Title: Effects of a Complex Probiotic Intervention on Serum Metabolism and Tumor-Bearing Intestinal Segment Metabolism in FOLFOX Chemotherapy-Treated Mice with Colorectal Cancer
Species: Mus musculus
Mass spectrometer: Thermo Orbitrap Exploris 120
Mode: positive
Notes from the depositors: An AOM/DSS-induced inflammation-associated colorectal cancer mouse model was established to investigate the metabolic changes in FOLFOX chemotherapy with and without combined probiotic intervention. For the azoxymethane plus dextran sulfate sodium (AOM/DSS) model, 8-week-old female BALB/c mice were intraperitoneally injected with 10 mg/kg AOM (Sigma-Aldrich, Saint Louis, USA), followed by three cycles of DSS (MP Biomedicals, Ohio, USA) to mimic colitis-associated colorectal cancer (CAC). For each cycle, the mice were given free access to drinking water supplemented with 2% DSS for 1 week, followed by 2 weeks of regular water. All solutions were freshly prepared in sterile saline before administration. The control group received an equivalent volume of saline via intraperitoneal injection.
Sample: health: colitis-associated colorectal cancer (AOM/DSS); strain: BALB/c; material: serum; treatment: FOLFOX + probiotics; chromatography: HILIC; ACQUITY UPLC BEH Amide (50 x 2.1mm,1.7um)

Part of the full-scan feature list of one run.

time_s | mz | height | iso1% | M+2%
241 | 308.091 | 5.1e5 | - | -
241 | 245.113 | 2.3e5 | - | -
241 | 189.160 | 1.9e5 | - | -
241 | 330.073 | 1.2e5 | - | -
241 | 199.991 | 1.0e5 | - | -
241 | 432.012 | 8.2e4 | - | -
241 | 314.124 | 7.7e4 | - | -
242 | 246.156 | 7.5e5 | 8 | -
242 | 286.140 | 7.0e5 | 12 | -
242 | 246.145 | 4.1e5 | - | -
242 | 343.173 | 1.5e5 | - | -
242 | 248.113 | 1.2e5 | - | -
242 | 266.173 | 1.2e5 | - | -
242 | 285.167 | 1.1e5 | - | -
243 | 250.178 | 1.8e5 | - | -
243 | 266.107 | 8.0e4 | - | -
243 | 227.114 | 1.2e6 | - | -
243 | 249.096 | 2.3e5 | - | -
243 | 232.129 | 2.1e5 | - | -
243 | 301.141 | 1.2e5 | - | -
243 | 400.231 | 7.9e4 | - | -
244 | 122.081 | 5.9e5 | - | -
244 | 360.129 | 5.2e5 | 14 | -
244 | 174.135 | 2.2e5 | - | -
244 | 245.125 | 1.6e5 | - | -
244 | 174.099 | 1.5e5 | - | -
244 | 210.087 | 1.1e5 | - | -
244 | 342.119 | 7.2e4 | - | -
245 | 156.077 | 2.3e6 | 5 | -
245 | 275.135 | 1.9e6 | - | -
245 | 255.145 | 1.8e5 | - | -
245 | 137.107 | 1.2e5 | - | -
246 | 205.082 | 2.9e6 | 7 | -
246 | 374.145 | 2.3e6 | 17 | -
246 | 231.098 | 5.2e5 | - | -
246 | 249.108 | 4.0e5 | - | -
246 | 166.086 | 1.7e5 | - | -
246 | 244.093 | 1.6e5 | - | -
246 | 332.076 | 7.1e4 | - | -
246 | 284.086 | 7.1e4 | - | -
246 | 138.077 | 7.0e4 | - | -
246 | 299.135 | 6.8e4 | - | -
246 | 187.082 | 6.7e4 | - | -
247 | 134.045 | 7.6e5 | - | -
247 | 188.055 | 2.6e5 | 18 | -
247 | 540.272 | 2.2e5 | 56 | -
247 | 88.039 | 2.0e5 | - | -
247 | 302.124 | 1.6e5 | 32 | -
247 | 240.906 | 1.0e5 | - | -
247 | 116.034 | 9.7e4 | - | -
247 | 306.130 | 8.2e4 | - | -
247 | 144.982 | 6.4e5 | - | -
247 | 276.196 | 5.4e5 | 19 | -
247 | 137.983 | 4.5e5 | - | -
247 | 146.980 | 3.1e5 | - | -
247 | 332.157 | 2.9e5 | - | -
247 | 220.916 | 1.8e5 | - | -
247 | 120.957 | 1.8e5 | - | -
247 | 191.066 | 1.5e5 | - | -
247 | 218.975 | 9.7e4 | - | -
247 | 340.865 | 6.9e4 | - | -
248 | 310.176 | 1.6e6 | 15 | -
248 | 363.105 | 2.4e5 | - | -
248 | 158.912 | 1.9e5 | - | -
248 | 224.038 | 1.4e5 | - | -
249 | 128.071 | 2.0e6 | 7 | -
249 | 333.141 | 1.1e6 | - | -
249 | 142.939 | 7.3e5 | - | -
249 | 262.888 | 5.5e5 | - | -
249 | 278.862 | 3.1e5 | - | -
249 | 288.253 | 2.7e5 | 17 | -
249 | 144.066 | 2.2e5 | - | -
249 | 381.116 | 2.0e5 | - | -
249 | 293.098 | 1.9e5 | - | -
249 | 226.180 | 1.5e5 | - | -
249 | 242.079 | 1.3e5 | - | -
249 | 364.063 | 1.1e5 | - | -
249 | 244.191 | 1.1e5 | - | -
249 | 318.130 | 1.1e5 | - | -
249 | 212.164 | 7.7e4 | - | -
250 | 258.110 | 2.5e6 | 9 | 2
250 | 703.576 | 9.1e5 | 40 | 24
250 | 235.092 | 6.4e5 | - | -
250 | 298.101 | 5.1e5 | 13 | -
250 | 226.084 | 4.6e5 | - | -
250 | 382.837 | 3.0e5 | - | -
250 | 259.093 | 2.5e5 | - | -
250 | 398.812 | 2.3e5 | - | -
250 | 490.178 | 2.2e5 | - | -
250 | 786.601 | 2.1e5 | 44 | 24
250 | 213.087 | 2.1e5 | - | -
250 | 758.570 | 2.0e5 | 51 | -
250 | 760.585 | 1.6e5 | 38 | -
250 | 731.607 | 1.4e5 | 43 | -
250 | 524.372 | 1.4e5 | 28 | -
250 | 496.340 | 1.3e5 | - | -
250 | 336.087 | 1.1e5 | - | -
250 | 813.685 | 9.5e4 | 55 | -
250 | 502.787 | 9.5e4 | - | -
250 | 518.761 | 9.4e4 | - | -
250 | 418.051 | 9.3e4 | - | -
250 | 182.081 | 9.1e4 | - | -
250 | 309.129 | 8.7e4 | - | -
250 | 84.043 | 8.5e4 | - | -
250 | 314.075 | 7.8e4 | - | -
250 | 241.082 | 7.4e4 | - | -
250 | 202.107 | 7.1e4 | - | -
250 | 202.071 | 6.9e4 | - | -
250 | 414.786 | 6.7e4 | - | -
250 | 174.033 | 6.7e4 | - | -
250 | 305.146 | 4.9e5 | - | -
250 | 337.143 | 1.8e5 | - | -
250 | 284.870 | 1.6e5 | - | -
250 | 148.074 | 1.6e5 | - | -
250 | 132.066 | 1.0e5 | - | -
250 | 384.115 | 9.6e4 | - | -
250 | 155.045 | 9.6e4 | - | -
250 | 441.187 | 7.9e4 | - | -
250 | 404.819 | 7.8e4 | - | -
251 | 176.103 | 1.2e6 | 6 | -
251 | 365.174 | 6.0e5 | 15 | -
251 | 164.920 | 2.0e5 | - | -
251 | 142.061 | 9.8e4 | - | -
251 | 324.165 | 8.1e4 | - | -
252 | 338.145 | 4.3e5 | 13 | -
252 | 247.129 | 2.8e5 | - | -
252 | 285.120 | 1.9e5 | - | -
252 | 180.894 | 1.0e5 | - | -
252 | 163.050 | 7.1e4 | - | -
252 | 285.131 | 6.6e4 | - | -
253 | 351.159 | 1.4e6 | 15 | 4
253 | 232.140 | 7.0e5 | 6 | -
253 | 262.103 | 3.0e5 | - | -
253 | 546.203 | 1.3e5 | - | -
253 | 195.003 | 1.3e5 | - | -
253 | 568.185 | 1.2e5 | - | -
253 | 443.237 | 8.0e4 | - | -
253 | 336.934 | 7.7e4 | - | -
253 | 314.952 | 7.5e4 | - | -
253 | 233.113 | 1.1e6 | - | -
253 | 180.088 | 4.8e5 | - | -
253 | 216.087 | 3.1e5 | - | -
253 | 156.087 | 1.7e5 | - | -
253 | 216.985 | 1.5e5 | - | -
253 | 174.098 | 1.5e5 | - | -
253 | 174.135 | 1.2e5 | - | -
253 | 203.139 | 7.6e4 | - | -
254 | 327.080 | 1.4e6 | - | -
254 | 305.098 | 1.0e6 | - | -
254 | 173.021 | 4.5e5 | - | -
254 | 98.984 | 1.9e5 | - | -
254 | 111.066 | 7.3e4 | - | -
254 | 196.072 | 7.3e4 | - | -
255 | 212.043 | 9.4e5 | - | -
255 | 574.295 | 1.6e5 | - | -
255 | 186.099 | 1.5e5 | - | -
257 | 426.246 | 1.6e6 | 20 | -
257 | 331.167 | 5.7e5 | 28 | -
257 | 661.328 | 4.1e5 | 33 | -
257 | 266.160 | 1.8e5 | - | -
257 | 156.068 | 1.6e5 | - | -
257 | 608.777 | 1.2e6 | 57 | -
257 | 646.280 | 1.9e5 | - | -
257 | 616.764 | 1.8e5 | 52 | -
257 | 619.768 | 1.7e5 | 53 | -
257 | 188.176 | 9.7e4 | - | -
257 | 775.082 | 9.2e4 | 123 | -
257 | 253.203 | 6.9e4 | - | -
258 | 407.229 | 1.4e5 | 22 | -
258 | 211.192 | 7.1e4 | - | -
258 | 322.071 | 6.9e4 | - | -
259 | 272.172 | 3.3e5 | 11 | -
259 | 320.134 | 1.7e5 | - | -
259 | 204.134 | 1.4e5 | - | -
259 | 277.139 | 9.0e4 | - | -
260 | 140.093 | 7.5e5 | 6 | -
260 | 304.162 | 3.8e5 | - | -
260 | 322.659 | 1.9e5 | 26 | -
260 | 551.239 | 1.8e5 | - | -
260 | 469.107 | 1.4e5 | - | -
260 | 246.181 | 7.1e4 | - | -
260 | 239.139 | 6.6e4 | - | -
260 | 766.853 | 2.1e5 | 83 | -
260 | 259.093 | 1.2e5 | - | -
261 | 124.087 | 3.1e5 | - | -
261 | 156.069 | 2.6e5 | - | -
262 | 369.225 | 6.7e5 | 16 | -
262 | 158.104 | 1.1e5 | - | -
263 | 198.135 | 2.7e5 | - | -
263 | 537.223 | 1.7e5 | - | -
263 | 269.115 | 1.5e5 | - | -
264 | 177.123 | 2.3e5 | - | -
264 | 577.765 | 1.6e5 | 51 | -
265 | 277.103 | 3.3e5 | 17 | -
265 | 320.109 | 1.4e5 | - | -
265 | 249.072 | 1.1e5 | - | -
265 | 170.083 | 8.5e4 | - | -
265 | 156.069 | 2.7e5 | - | -
265 | 255.134 | 7.7e4 | - | -
265 | 239.187 | 6.7e4 | - | -
